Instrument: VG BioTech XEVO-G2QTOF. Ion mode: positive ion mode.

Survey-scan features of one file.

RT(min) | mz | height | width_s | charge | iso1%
2.84 | 709.194 | 2.2e2 | 2 | - | -
2.85 | 355.103 | 9.1e1 | 2 | - | -
2.87 | 265.154 | 1.1e3 | 2 | - | -
2.88 | 177.054 | 1.5e3 | 2 | - | -
2.88 | 248.133 | 1.9e2 | 2 | - | -
2.88 | 89.039 | 6.4e1 | 3 | - | -
2.89 | 117.035 | 1.9e2 | 3 | - | -
2.89 | 149.061 | 9.2e1 | 2 | - | -
2.89 | 146.029 | 6.1e1 | 3 | - | -
3.06 | 79.055 | 8.1e1 | 5 | - | -
3.07 | 163.039 | 4.4e3 | 5 | 1 | 10
3.07 | 145.028 | 2.0e3 | 4 | 1 | 9
3.07 | 135.044 | 1.4e3 | 4 | 1 | 8
3.07 | 117.033 | 1.2e3 | 4 | - | -
3.07 | 89.039 | 8.5e2 | 5 | 1 | 8
3.07 | 107.049 | 1.7e2 | 4 | - | -
3.20 | 135.040 | 5.1e1 | 3 | - | -
3.21 | 145.025 | 9.6e1 | 3 | - | -
3.29 | 163.045 | 8.2e1 | 3 | - | -
3.37 | 145.026 | 4.7e2 | 4 | - | -
3.37 | 135.045 | 3.6e2 | 4 | - | -
3.37 | 89.039 | 2.6e2 | 4 | - | -
3.40 | 163.038 | 1.4e3 | 4 | - | -
3.40 | 164.045 | 1.3e2 | 1 | - | -
3.41 | 146.031 | 8.4e1 | 3 | - | -
3.45 | 240.160 | 7.9e2 | 1 | - | -
3.45 | 140.106 | 3.2e2 | 1 | - | -
3.53 | 86.096 | 8.2e2 | 3 | - | -
3.62 | 852.296 | 6.1e1 | 2 | - | -
3.64 | 857.195 | 4.5e1 | 2 | - | -
3.64 | 803.178 | 4.2e1 | 1 | - | -
3.64 | 932.222 | 2.5e2 | 3 | - | -
3.65 | 932.241 | 5.7e2 | 4 | - | -
3.65 | 933.227 | 1.3e2 | 3 | - | -
3.66 | 803.190 | 8.4e1 | 3 | - | -
3.71 | 493.185 | 3.9e1 | 2 | - | -
3.72 | 917.239 | 2.6e2 | 1 | - | -
3.72 | 787.205 | 2.1e2 | 2 | 1 | 30
3.72 | 818.280 | 9.6e1 | 2 | - | -
3.73 | 917.261 | 3.6e2 | 2 | - | -
